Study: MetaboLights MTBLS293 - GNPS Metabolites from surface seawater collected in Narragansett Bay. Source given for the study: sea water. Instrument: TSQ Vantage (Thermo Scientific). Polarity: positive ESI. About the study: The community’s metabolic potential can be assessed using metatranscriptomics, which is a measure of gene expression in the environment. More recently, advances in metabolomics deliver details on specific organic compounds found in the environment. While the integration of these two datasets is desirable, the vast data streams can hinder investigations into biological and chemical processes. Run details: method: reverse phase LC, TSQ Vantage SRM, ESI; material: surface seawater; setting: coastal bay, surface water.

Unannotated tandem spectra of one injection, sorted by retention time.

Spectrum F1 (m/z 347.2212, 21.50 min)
n,m/z,相対強度
1,330.1796,999
2,298.2441,598
3,316.2492,312
4,280.0951,190
5,331.1552,168
6,147.1060,138
7,328.9294,127
8,312.2545,122
9,216.0532,113
10,261.1487,88
11,284.2515,85
12,297.2359,77
13,302.1766,74
14,270.7099,72
15,233.2102,69
16,129.0092,64
17,287.1241,61
18,218.8492,59
19,279.0442,58
20,269.1848,56
21,215.1812,56
22,187.9001,53
23,220.2621,53
24,129.9738,52
25,288.2854,50
26,202.0712,45
27,248.2534,44
28,120.9915,43

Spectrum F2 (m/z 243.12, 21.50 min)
n,m/z,相対強度
1,225.1862,999
2,243.1168,936
3,206.8891,267
4,197.1020,215
5,183.0191,202
6,149.1156,117
7,137.1716,115
8,118.9644,107
9,201.8845,105
10,210.9944,101
11,193.8015,100
12,189.1799,85
13,76.8832,84
14,127.0308,63
15,94.9792,63
16,192.9733,60
17,173.0466,51
18,228.1163,47
19,111.0327,44
20,120.9449,38
21,179.2142,36
22,230.9190,36
23,160.8641,36
24,166.9626,35
25,201.0000,18
26,106.9167,16
27,80.9167,10

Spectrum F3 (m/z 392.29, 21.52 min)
n,m/z,相対強度
1,148.9484,999
2,149.9439,676
3,280.0465,451
4,279.1661,288
5,166.9342,270
6,167.9142,93
7,374.2867,79
8,261.9541,75
9,329.1454,54
10,260.2716,54
11,261.2612,35
12,363.7007,33
13,346.0923,29
14,383.1666,23
15,356.2504,20
16,306.3442,20
17,227.1553,18
18,299.7910,18
19,337.7846,13
20,310.3268,12
21,129.0506,12
22,248.9528,12
23,131.1344,11

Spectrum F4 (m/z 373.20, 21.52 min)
n,m/z,相対強度
1,304.0492,999
2,167.0016,409
3,355.0008,286
4,305.2155,105
5,337.1618,103
6,287.2083,96
7,182.0127,96
8,160.0635,88
9,209.9707,83
10,313.3399,68
11,276.0867,67
12,326.7123,67
13,289.3067,67
14,275.0477,67
15,168.0891,64
16,239.1614,63
17,317.3398,62
18,295.9357,59
19,329.2454,58
20,309.1094,57
21,295.3226,56
22,340.0804,55
23,258.8100,54
24,131.0851,49
25,354.1194,46
26,311.2134,44
27,260.0612,43
28,269.3297,40

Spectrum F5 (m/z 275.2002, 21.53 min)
n,m/z,相対強度
1,257.1332,999
2,173.1649,679
3,239.1978,628
4,229.0333,554
5,159.1147,330
6,215.1136,316
7,201.2374,304
8,147.1876,259
9,168.9569,257
10,133.1116,182
11,183.0295,163
12,230.0627,158
13,191.0181,146
14,193.0587,113
15,175.1777,113
16,131.0713,112
17,171.1145,79
18,119.1348,75
19,181.2264,63
20,247.3129,62
21,196.8143,58
22,90.8803,56
23,186.9505,55
24,199.2470,55
25,185.1451,53
26,149.0342,53
27,219.1866,49
28,258.0240,49

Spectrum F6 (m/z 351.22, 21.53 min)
n,m/z,相対強度
1,333.2537,999
2,315.2625,851
3,301.1044,463
4,283.2784,265
5,319.2494,257
6,199.0752,167
7,142.9261,133
8,191.0575,107
9,181.0748,100
10,175.0351,97
11,295.0100,72
12,279.1281,67
13,313.2351,61
14,147.0517,60
15,308.9321,49
16,323.0089,46
17,305.2739,42
18,195.0759,42
19,265.2587,42
20,213.1066,40
21,193.0204,32
22,120.8960,29
23,255.2323,28
24,231.0264,28
25,321.3517,27
26,288.9336,27
27,139.1375,22
28,135.0603,21

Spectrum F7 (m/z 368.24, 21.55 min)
n,m/z,相対強度
1,351.1645,999
2,349.2112,254
3,350.1246,173
4,235.2135,155
5,333.2548,148
6,315.0828,123
7,327.1384,90
8,326.2155,51
9,200.0910,47
10,336.2298,43
11,284.2962,40
12,198.9960,34
13,319.1934,31
14,324.2780,30
15,307.9549,29
16,339.2879,25
17,344.8379,24
18,294.1809,24
19,213.1937,23
20,251.0859,20
21,264.9770,18
22,175.0639,16
23,126.8953,14
24,314.1729,14
25,309.1377,14
26,157.0066,12
27,193.0940,12
28,285.9923,11

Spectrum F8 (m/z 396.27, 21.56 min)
n,m/z,相対強度
1,351.1064,999
2,319.0592,437
3,333.1720,409
4,315.1497,233
5,378.3155,181
6,283.2077,173
7,143.1719,159
8,270.0786,121
9,325.3258,111
10,354.6846,110
11,314.2382,108
12,301.0878,99
13,147.1562,94
14,289.1469,90
15,351.9925,85
16,129.0916,84
17,169.0206,80
18,336.9954,76
19,273.2837,65
20,203.1463,54
21,220.9476,49
22,355.2624,46
23,265.2511,46
24,167.9611,45
25,297.3643,44
26,264.7487,41
27,290.7958,37
28,296.1103,33

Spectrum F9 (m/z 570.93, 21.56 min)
n,m/z,相対強度
1,316.9937,999
2,552.9672,157
3,525.4224,135
4,502.4112,78
5,496.8798,50
6,345.1748,48
7,511.4722,48
8,553.5889,47
9,551.9926,44
10,540.3845,43
11,548.9283,39
12,529.6370,34
13,387.3074,33
14,538.1226,30
15,458.1508,29
16,517.2045,28
17,534.3155,26
18,527.1674,22
19,463.1545,22
20,450.2862,18
21,381.2891,18
22,355.1237,12
23,317.8832,10

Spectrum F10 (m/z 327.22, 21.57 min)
n,m/z,相対強度
1,295.0295,999
2,309.2012,818
3,149.1117,468
4,267.1959,131
5,277.1752,111
6,286.0783,96
7,308.2141,85
8,256.1444,75
9,253.0875,71
10,262.8824,63
11,250.9995,57
12,269.0985,57
13,275.2318,56
14,213.2530,54
15,225.2775,49
16,133.0162,48
17,180.9774,48
18,182.9849,48
19,144.9481,43
20,310.1587,43
21,312.2642,42
22,227.8663,41
23,249.2946,27
24,291.0381,26
25,217.2070,25
26,207.0976,23
27,245.0005,23
28,128.9433,20

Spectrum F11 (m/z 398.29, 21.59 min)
n,m/z,相対強度
1,331.1543,999
2,313.3384,593
3,299.2105,458
4,281.2315,399
5,363.1862,350
6,233.0627,304
7,263.1248,224
8,345.3946,211
9,382.7998,200
10,201.1705,197
11,215.1188,179
12,251.0289,166
13,352.9962,149
14,187.1311,125
15,217.0667,104
16,380.9272,99
17,287.2409,98
18,380.2158,96
19,198.8037,95
20,131.1275,73
21,359.2424,72
22,129.0505,72
23,157.1780,72
24,327.4043,66
25,264.9683,64
26,219.9252,54
27,277.2312,53
28,318.1004,46

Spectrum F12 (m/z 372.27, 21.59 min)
n,m/z,相対強度
1,295.0215,999
2,326.9734,491
3,304.0727,365
4,143.1237,357
5,277.0560,217
6,167.0206,107
7,309.1639,92
8,259.0340,81
9,354.3606,80
10,260.0289,64
11,326.2108,55
12,133.0837,54
13,355.3132,53
14,147.9541,33
15,337.1487,32
16,298.3365,27
17,147.0327,27
18,335.1737,27
19,165.0517,26
20,210.1566,20
21,358.3099,15
22,289.9143,15
23,314.1527,14
24,265.2578,13
25,201.0102,12
26,353.3181,10
27,258.1655,10
28,331.2776,10

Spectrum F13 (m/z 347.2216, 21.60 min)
n,m/z,相対強度
1,331.2244,999
2,279.1827,750
3,313.2031,334
4,317.2664,256
5,260.7368,201
6,303.3275,175
7,291.2502,144
8,307.2650,122
9,183.1283,102
10,207.0174,96
11,299.0595,95
12,235.1266,94
13,196.1862,89
14,237.1609,84
15,308.0014,75
16,203.1356,73
17,236.1406,65
18,294.9742,64
19,238.8150,59
20,285.9173,59
21,161.0633,58
22,215.1396,56
23,332.0870,53
24,201.2350,42
25,255.3158,41
26,172.9925,35
27,253.0402,31
28,277.1095,26

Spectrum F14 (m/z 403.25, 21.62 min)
n,m/z,相対強度
1,371.1026,999
2,253.1051,894
3,225.0776,732
4,385.3016,638
5,317.1491,335
6,373.3864,284
7,375.0100,273
8,357.3474,240
9,321.0710,223
10,367.1407,200
11,251.0155,189
12,283.3040,183
13,382.7644,181
14,387.0362,136
15,302.2867,121
16,316.3348,117
17,273.1151,111
18,293.1982,110
19,165.9481,104
20,237.1763,102
21,369.4507,102
22,181.0054,97
23,151.1692,86
24,371.9967,86
25,196.9541,72
26,318.8773,68
27,254.1902,65
28,153.1166,55

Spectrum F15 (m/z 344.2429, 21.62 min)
n,m/z,相対強度
1,326.2042,999
2,327.1045,311
3,262.2565,188
4,268.2392,160
5,286.0352,145
6,325.0916,89
7,285.1624,73
8,256.2039,65
9,300.2552,53
10,143.0958,49
11,299.2340,46
12,133.1627,40
13,290.3325,36
14,110.1240,36
15,204.1299,35
16,218.1993,34
17,225.2825,31
18,239.1947,29
19,329.2099,27
20,222.1169,25
21,316.9494,25
22,308.2044,25
23,316.2773,25
24,210.1235,23
25,309.0455,20
26,255.2084,18
27,280.1249,15
28,276.1667,11

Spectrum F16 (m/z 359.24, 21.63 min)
n,m/z,相対強度
1,341.2562,999
2,327.0067,218
3,323.3820,210
4,302.9187,171
5,278.1120,163
6,328.1408,156
7,338.7119,129
8,250.8995,124
9,313.0478,105
10,317.8691,101
11,318.9993,93
12,281.1224,79
13,295.0574,76
14,202.0220,74
15,287.1629,74
16,220.8674,68
17,169.1016,63
18,310.1555,57
19,278.7227,55
20,177.0357,54
21,188.1194,43
22,277.1754,41
23,201.1653,40
24,152.8702,40
25,116.9158,37
26,299.2854,36
27,221.8777,34
28,231.2796,33

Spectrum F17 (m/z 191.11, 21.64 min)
n,m/z,相対強度
1,120.9238,999
2,149.8642,788
3,134.9968,185
4,144.9449,146
5,149.0985,85
6,170.0181,54
7,162.9581,46
8,173.1568,46
9,80.9407,44
10,106.9729,36
11,123.0060,29
12,146.9629,24
13,130.9762,23
14,191.1126,21
15,105.0322,20
16,174.0101,18
17,95.0855,16
18,167.8786,16
19,109.1217,12
20,93.0000,12
21,133.1453,12
22,111.0210,12

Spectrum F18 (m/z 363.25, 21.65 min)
n,m/z,相対強度
1,331.0413,999
2,345.1794,978
3,313.2160,803
4,299.2156,360
5,281.3031,335
6,307.2586,140
7,327.0986,117
8,149.0232,96
9,241.0677,75
10,321.8138,73
11,145.1193,63
12,227.0784,62
13,303.3080,61
14,309.3426,60
15,316.9463,54
16,280.1677,54
17,265.1403,52
18,201.2465,50
19,151.0723,42
20,233.2667,41
21,315.3098,40
22,279.1546,40
23,134.8974,38
24,292.8940,38
25,128.9524,37
26,257.0790,35
27,261.0840,34
28,216.9963,32

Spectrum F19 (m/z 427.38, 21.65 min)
n,m/z,相対強度
1,269.0030,999
2,129.0327,357
3,286.9726,231
4,409.0778,184
5,301.3087,78
6,410.2439,67
7,391.1546,54
8,313.7860,48
9,414.7206,44
10,392.0795,41
11,263.1827,39
12,325.1619,39
13,369.1402,35
14,206.9293,34
15,395.3947,31
16,368.0605,30
17,385.0760,25
18,293.2313,24
19,300.0910,23
20,418.9151,23
21,149.1753,21
22,147.0416,20
23,406.8702,18
24,332.6983,17
25,382.2914,17
26,157.1627,16
27,169.1201,15
28,157.9991,15

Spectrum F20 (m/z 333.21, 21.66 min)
n,m/z,相対強度
1,315.2111,999
2,297.0659,366
3,301.3018,213
4,217.2202,188
5,251.2091,182
6,305.0857,111
7,279.0755,110
8,271.3156,85
9,149.1499,79
10,219.1132,65
11,287.3177,65
12,199.0766,58
13,200.2550,55
14,276.9571,51
15,297.7003,51
16,201.0736,48
17,228.7461,47
18,174.9932,46
19,316.1159,44
20,167.1260,39
21,260.0350,33
22,206.1678,32
23,292.0336,30
24,245.1925,30
25,130.8638,29
26,288.3608,28
27,221.2162,24
28,303.9734,24

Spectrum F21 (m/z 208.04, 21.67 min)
n,m/z,相対強度
1,149.0776,999
2,166.9969,695
3,190.8750,586
4,166.1653,391
5,187.9589,354
6,199.1424,298
7,137.1649,252
8,125.1154,186
9,184.8645,178
10,193.1069,139
11,187.0313,129
12,164.8678,122
13,192.1343,104
14,115.0444,91
15,110.8798,83
16,161.9630,78
17,154.8333,34
18,163.1667,30
19,72.0000,29
20,161.0000,20
21,101.0000,19
22,137.9167,17

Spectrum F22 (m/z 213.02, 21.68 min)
n,m/z,相対強度
1,170.1056,999
2,195.0758,445
3,171.1579,263
4,167.0634,246
5,152.1904,169
6,171.9397,100
7,118.9198,71
8,177.1684,63
9,169.2057,63
10,87.9485,44
11,192.0613,26
12,157.1035,25
13,67.9255,24
14,123.0302,23
15,110.0506,21
16,204.1767,20
17,107.0509,18
18,159.0649,17
19,162.9887,17
20,130.9484,17
21,80.9852,16
22,109.0959,15
23,198.1290,15
24,201.1214,11
25,133.9977,10

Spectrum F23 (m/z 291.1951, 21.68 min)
n,m/z,相対強度
1,273.2216,999
2,219.0755,917
3,255.1263,577
4,237.1898,512
5,201.0703,241
6,183.1544,200
7,217.1851,187
8,199.1917,169
9,224.9254,161
10,207.0425,140
11,209.0784,119
12,226.9950,105
13,197.0972,96
14,189.0776,81
15,175.0529,70
16,157.0798,68
17,231.1877,65
18,119.0380,56
19,163.0999,55
20,249.1141,55
21,259.1482,50
22,245.0175,44
23,116.8441,42
24,219.8443,34
25,177.0216,33
26,171.1810,33
27,173.2163,32
28,181.1671,31

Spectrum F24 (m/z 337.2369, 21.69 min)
n,m/z,相対強度
1,320.2232,999
2,319.2184,530
3,321.2344,107
4,292.1259,28
5,256.3233,20

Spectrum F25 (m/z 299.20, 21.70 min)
n,m/z,相対強度
1,281.1164,999
2,263.2205,357
3,253.1934,314
4,147.0303,254
5,239.2005,196
6,185.0998,150
7,207.2449,136
8,211.0867,126
9,116.9927,113
10,197.0346,112
11,145.0922,103
12,257.1071,95
13,234.9749,84
14,234.2756,80
15,215.1269,76
16,199.1461,75
17,221.0838,74
18,271.2339,65
19,224.9906,64
20,217.0004,63
21,267.0834,61
22,153.0001,58
23,209.1215,57
24,229.1133,50
25,232.8969,50
26,258.0549,50
27,157.0087,42
28,192.9702,39

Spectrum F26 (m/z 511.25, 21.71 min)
n,m/z,相対強度
1,413.2949,999
2,453.1964,828
3,365.0582,403
4,267.1551,393
5,429.2368,301
6,454.2723,272
7,433.0638,175
8,460.5354,170
9,307.1660,150
10,285.1832,143
11,469.1706,115
12,487.6756,109
13,311.2556,100
14,383.2260,96
15,457.9035,95
16,323.3170,93
17,365.7498,84
18,430.3639,74
19,400.9122,72
20,461.4104,68
21,279.1777,63
22,470.0945,57
23,381.1515,54
24,409.1443,52
25,493.8635,51
26,414.3889,50
27,375.3365,45
28,473.4506,38

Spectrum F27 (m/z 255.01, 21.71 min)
n,m/z,相対強度
1,87.9154,999
2,237.2040,848
3,213.1928,211
4,197.1332,206
5,227.1296,140
6,195.0734,134
7,208.9991,116
8,130.0548,83
9,109.0233,77
10,236.2628,75
11,179.1484,67
12,211.2530,67
13,200.8327,67
14,205.0795,65
15,219.2642,61
16,213.8657,61
17,120.9394,59
18,172.1472,57
19,154.9921,54
20,234.2527,51
21,199.1696,51
22,118.9518,50
23,166.8857,50
24,184.9589,48
25,136.9830,46
26,226.1349,39
27,123.0721,39
28,196.2488,37

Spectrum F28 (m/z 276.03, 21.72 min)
n,m/z,相対強度
1,234.9547,999
2,239.2561,773
3,255.1631,308
4,173.0129,284
5,215.1526,279
6,258.0855,272
7,169.7907,228
8,248.2274,225
9,161.1505,211
10,243.2766,206
11,220.1232,197
12,217.1231,188
13,219.1824,160
14,234.2404,157
15,183.1336,152
16,258.8679,142
17,240.2073,132
18,174.0777,123
19,147.0781,117
20,256.7701,106
21,184.9355,105
22,188.1387,105
23,204.0405,104
24,175.2141,98
25,127.9278,88
26,247.2525,83
27,201.0597,82
28,178.1007,80

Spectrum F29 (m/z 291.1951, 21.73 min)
n,m/z,相対強度
1,219.2358,999
2,274.0869,690
3,220.0884,599
4,238.2362,335
5,256.1052,329
6,250.8965,295
7,202.0371,186
8,226.0464,144
9,269.9077,130
10,183.1572,106
11,246.9749,77
12,201.0457,76
13,249.1615,67
14,246.0244,65
15,176.0882,58
16,197.0795,54
17,186.0471,52
18,184.2308,42
19,217.2094,36
20,214.2411,35
21,236.1945,34
22,269.2263,33
23,181.1454,32
24,217.8147,28
25,156.8944,26
26,182.0112,26
27,146.8247,26
28,150.0946,24

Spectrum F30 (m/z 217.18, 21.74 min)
n,m/z,相対強度
1,199.0405,999
2,185.0530,414
3,175.8525,360
4,156.9372,336
5,174.9968,224
6,159.0996,154
7,189.1133,136
8,180.9317,122
9,131.0841,121
10,147.0388,101
11,135.0490,82
12,166.0890,75
13,171.2061,75
14,95.0306,75
15,132.9630,67
16,199.9445,67
17,173.1773,66
18,93.0875,62
19,114.8669,55
20,203.0978,53
21,154.8651,46
22,128.8391,40
23,148.9557,35
24,97.1258,27
25,196.2098,26
26,135.9991,25
27,83.0363,20
28,116.8839,16

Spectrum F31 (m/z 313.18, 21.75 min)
n,m/z,相対強度
1,281.1918,999
2,295.0720,620
3,263.2878,405
4,277.2618,277
5,253.1506,227
6,195.0217,129
7,235.1077,122
8,199.2215,122
9,251.1112,103
10,149.0453,95
11,225.0399,90
12,187.0902,86
13,192.9378,74
14,205.1225,66
15,185.1159,63
16,164.0171,60
17,131.0529,59
18,271.9010,57
19,268.0716,50
20,209.1689,49
21,239.2504,48
22,135.1763,45
23,145.1664,44
24,266.8592,38
25,168.9465,35
26,147.0397,34
27,275.1205,33
28,175.0497,31

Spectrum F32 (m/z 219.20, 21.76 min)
n,m/z,相対強度
1,144.9764,999
2,162.9754,422
3,88.9037,388
4,203.1169,236
5,201.0019,136
6,107.0488,128
7,173.2113,72
8,177.9977,48
9,159.1026,41
10,176.9011,23
11,199.1386,22
12,201.7681,21
13,161.0090,20
14,157.0873,17
15,133.1352,15
16,182.9807,14
17,108.8992,13
18,110.9511,13
19,164.0686,11
20,175.0798,10

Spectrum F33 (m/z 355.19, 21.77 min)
n,m/z,相対強度
1,337.0146,999
2,175.0083,826
3,309.0741,659
4,103.0938,446
5,313.1909,240
6,318.8251,197
7,295.2471,165
8,297.1571,155
9,294.1544,112
10,212.1816,109
11,337.9684,107
12,175.8564,86
13,331.2487,72
14,332.1722,67
15,301.0369,63
16,293.3481,62
17,271.2674,59
18,327.0252,55
19,225.1784,53
20,171.0754,41
21,312.0805,41
22,241.9606,40
23,314.2443,39
24,104.0608,39
25,240.2141,39
26,274.1381,38
27,193.2116,37
28,253.1148,34

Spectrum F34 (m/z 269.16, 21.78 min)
n,m/z,相対強度
1,251.1536,999
2,106.9847,861
3,212.9152,461
4,232.9330,129
5,219.2166,124
6,187.2108,115
7,179.0720,103
8,222.9416,92
9,207.1830,91
10,227.2502,84
11,155.0933,77
12,209.2310,73
13,237.1472,60
14,185.1186,59
15,148.8261,56
16,95.1035,56
17,214.9272,56
18,109.0440,55
19,161.0890,40
20,163.1396,40
21,230.9280,37
22,175.0782,33
23,226.1943,30
24,166.8996,30
25,195.0986,28
26,131.1129,27
27,81.1127,26
28,246.1138,24

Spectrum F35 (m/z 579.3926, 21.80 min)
n,m/z,相対強度
1,561.2017,999
2,543.2266,391
3,291.2669,135
4,309.1476,104
5,519.2891,16
6,326.6928,15
7,555.5872,12
8,522.2834,12
9,300.7041,11

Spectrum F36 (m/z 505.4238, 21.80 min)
n,m/z,相対強度
1,487.3488,999
2,469.4680,642
3,375.3268,419
4,377.3196,344
5,389.3878,276
6,421.4277,256
7,363.2391,201
8,265.1834,155
9,361.3586,153
10,407.4308,149
11,435.3585,128
12,349.3369,118
13,393.1854,93
14,357.0408,84
15,451.3887,67
16,291.1564,61
17,207.1310,60
18,165.2062,58
19,273.1669,58
20,299.1344,54
21,315.1570,53
22,293.2614,50
23,399.4370,48
24,403.3010,45
25,195.1661,44
26,318.8003,44
27,343.2584,43
28,307.3133,41

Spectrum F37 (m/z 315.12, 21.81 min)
n,m/z,相対強度
1,297.2357,999
2,149.0005,664
3,241.1379,523
4,279.1687,261
5,215.1041,173
6,201.1368,137
7,171.2045,137
8,223.2267,136
9,273.0624,121
10,255.1979,119
11,239.1465,105
12,249.1065,78
13,283.1414,76
14,269.0106,73
15,261.1892,71
16,183.1063,71
17,265.2104,65
18,233.1619,64
19,259.2188,60
20,225.1266,58
21,230.9816,56
22,256.1408,48
23,128.8801,46
24,236.8770,46
25,188.8822,41
26,134.8333,41
27,187.0766,39
28,300.1355,37

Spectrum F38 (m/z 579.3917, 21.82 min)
n,m/z,相対強度
1,562.2093,999
2,561.0955,758
3,544.2359,470
4,543.2878,230
5,309.0739,174
6,291.1847,139
7,310.1776,101
8,292.1896,87
9,562.8349,40
10,545.0829,29
11,521.2805,16
12,412.1482,15
13,327.1638,13
14,556.9386,12
15,538.8880,12

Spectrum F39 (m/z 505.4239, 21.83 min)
n,m/z,相対強度
1,488.3935,999
2,470.4045,922
3,489.2378,589
4,422.3067,306
5,364.3029,186
6,376.4377,149
7,390.3317,148
8,259.1413,126
9,452.2975,126
10,378.3360,115
11,389.4713,113
12,375.3367,103
13,407.3805,100
14,280.1812,94
15,408.3748,91
16,460.4612,90
17,278.2209,84
18,362.3311,83
19,469.4297,80
20,421.4868,75
21,278.9939,72
22,487.5067,71
23,358.3999,71
24,175.9863,71
25,252.2526,69
26,478.1866,67
27,361.2697,67
28,435.2765,52

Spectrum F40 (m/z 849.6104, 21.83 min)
n,m/z,相対強度
1,579.4024,999
2,561.3813,178
3,775.3620,138
4,733.0956,116
5,469.2027,55
6,735.0475,48
7,533.3333,22

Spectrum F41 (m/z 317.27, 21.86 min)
n,m/z,相対強度
1,299.2411,999
2,281.0982,314
3,149.1015,118
4,271.1723,100
5,289.3231,82
6,296.8445,80
7,263.3068,74
8,246.9556,70
9,274.9255,67
10,243.2098,64
11,272.2417,64
12,182.8306,58
13,276.0305,58
14,195.2111,50
15,193.1530,50
16,231.1115,48
17,199.1713,43
18,312.9691,43
19,107.0887,42
20,238.0081,38
21,273.0946,36
22,169.1138,33
23,171.1185,25
24,279.0323,25
25,217.1527,24
26,115.0765,23
27,187.1984,23
28,205.0057,20

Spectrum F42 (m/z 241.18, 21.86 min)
n,m/z,相対強度
1,223.0309,999
2,205.0442,245
3,199.9893,245
4,224.2861,219
5,213.1784,184
6,196.9415,131
7,209.1231,116
8,185.1173,116
9,180.9573,105
10,159.0810,96
11,156.9721,74
12,191.2248,60
13,144.9237,59
14,81.0376,40
15,72.0304,36
16,181.9559,35
17,187.0411,33
18,147.0500,33
19,118.9480,30
20,195.1909,25
21,125.1116,25
22,201.1209,16
23,211.0833,15
24,226.0833,12

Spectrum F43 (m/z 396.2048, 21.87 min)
n,m/z,相対強度
1,379.1199,999
2,285.3480,683
3,361.3458,383
4,354.8110,247
5,300.2549,234
6,297.2148,195
7,145.0340,193
8,154.9950,178
9,337.3212,167
10,351.1983,166
11,167.0850,163
12,335.2232,163
13,279.0540,129
14,265.2450,128
15,369.0327,106
16,172.9910,94
17,363.1843,89
18,247.1353,81
19,380.2947,63
20,228.0273,48
21,339.3016,35
22,379.6667,20
23,366.9167,14
24,359.3333,13

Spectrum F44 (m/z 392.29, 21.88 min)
n,m/z,相対強度
1,148.9315,999
2,150.0392,488
3,279.9513,250
4,166.9509,231
5,279.0467,133
6,168.0318,128
7,347.1772,57
8,374.0969,37
9,364.3241,36
10,293.1479,31
11,357.3855,30
12,259.2046,29
13,374.9314,27
14,349.2357,24
15,287.1415,24
16,265.0722,23
17,207.9490,20
18,329.0295,17
19,359.9131,17
20,227.1937,16
21,289.1648,15
22,121.8978,14
23,291.1994,13
24,310.9546,12
25,303.0337,11
26,315.2104,11

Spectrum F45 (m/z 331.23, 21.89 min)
n,m/z,相対強度
1,313.1233,999
2,299.1775,987
3,281.1913,394
4,187.1948,222
5,295.1821,213
6,285.3097,122
7,196.8934,97
8,275.0864,89
9,129.0686,87
10,273.0571,75
11,206.1668,57
12,217.0557,55
13,243.0409,52
14,245.1031,49
15,199.2174,47
16,174.8992,45
17,149.1061,42
18,168.9582,41
19,185.2024,41
20,183.0599,41
21,271.1094,39
22,313.8131,38
23,300.0493,33
24,235.2536,31
25,209.0971,30
26,155.1074,28
27,159.0308,27
28,236.9982,27

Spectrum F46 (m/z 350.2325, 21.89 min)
n,m/z,相対強度
1,309.0798,999
2,315.0558,822
3,297.1222,460
4,271.9712,323
5,314.1297,256
6,332.1577,230
7,251.1113,140
8,305.0828,137
9,332.9355,128
10,261.1766,109
11,276.9993,84
12,317.1585,80
13,290.0216,77
14,233.0769,60
15,341.3935,48
16,190.1138,47
17,292.3453,45
18,253.1956,39
19,268.1664,34
20,236.0336,26
21,226.0313,24
22,139.9520,20
23,160.1217,19
24,245.2195,16
25,231.1209,16
26,221.2025,12
27,198.0833,10

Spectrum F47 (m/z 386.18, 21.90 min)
n,m/z,相対強度
1,332.1201,999
2,364.8209,691
3,278.8574,661
4,368.1590,618
5,340.2558,393
6,344.2378,390
7,376.8804,335
8,371.4046,320
9,345.2383,291
10,208.2143,287
11,248.2795,284
12,350.2312,266
13,326.2322,231
14,369.3186,228
15,353.9741,224
16,300.0932,193
17,341.1384,175
18,166.0012,169
19,314.3883,125
20,368.7516,122
21,224.2131,107
22,269.2771,106
23,367.2857,103
24,331.2171,75
25,177.0833,64
26,255.2500,47
27,327.0000,36
28,188.0833,33

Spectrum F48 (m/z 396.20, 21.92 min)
n,m/z,相対強度
1,351.1278,999
2,378.0979,883
3,375.3700,731
4,245.2100,596
5,379.4047,593
6,336.9787,553
7,340.2333,510
8,336.3322,483
9,350.3919,442
10,248.9054,433
11,368.9767,412
12,265.2617,408
13,360.3919,361
14,295.9173,305
15,323.6657,288
16,223.0137,275
17,144.9805,272
18,199.0972,267
19,290.0699,260
20,309.0028,255
21,347.1472,224
22,141.0443,201
23,243.1714,174
24,353.2844,170
25,368.0537,159
26,355.2773,149
27,301.1120,139
28,211.0309,124

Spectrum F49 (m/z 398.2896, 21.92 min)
n,m/z,相対強度
1,381.2479,999
2,363.1837,184
3,331.9382,150
4,301.1978,79
5,245.2937,67
6,286.9385,61
7,282.0729,59
8,300.2200,50
9,185.0680,47
10,339.3136,39
11,217.2311,37
12,381.9706,36
13,357.7030,33
14,304.9221,33
15,234.1997,28
16,171.0325,26
17,363.8651,25
18,218.9539,23
19,315.2498,22
20,231.0047,22
21,302.3645,21
22,349.0354,21
23,239.2014,18
24,266.2878,17
25,167.9550,15
26,361.1952,15
27,228.9744,12

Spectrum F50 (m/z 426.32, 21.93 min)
n,m/z,相対強度
1,408.1229,999
2,263.2586,760
3,281.0388,653
4,187.1782,538
5,363.1080,422
6,299.0734,359
7,313.3801,228
8,362.1791,202
9,345.2166,193
10,369.2865,186
11,150.1479,168
12,301.0896,166
13,384.9783,159
14,411.2189,158
15,315.3311,154
16,131.1580,146
17,339.1216,129
18,395.1607,127
19,128.1703,121
20,176.0043,119
21,158.9764,116
22,376.8677,114
23,367.2487,114
24,343.8457,112
25,143.1636,109
26,272.1643,104
27,271.3188,100
28,398.9178,83

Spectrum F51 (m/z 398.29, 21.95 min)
n,m/z,相対強度
1,331.1527,999
2,381.0972,874
3,281.2628,802
4,339.3554,572
5,363.2129,402
6,135.0301,330
7,380.3034,327
8,201.1286,315
9,313.0930,302
10,194.0732,282
11,305.0775,253
12,292.0670,232
13,220.0161,207
14,366.2816,195
15,144.9492,193
16,248.2786,191
17,389.3448,189
18,233.1450,152
19,273.2033,145
20,285.8705,133
21,202.1212,129
22,301.3669,127
23,366.9120,123
24,298.9922,111
25,171.1212,108
26,377.4482,106
27,335.2757,79
28,247.2878,70
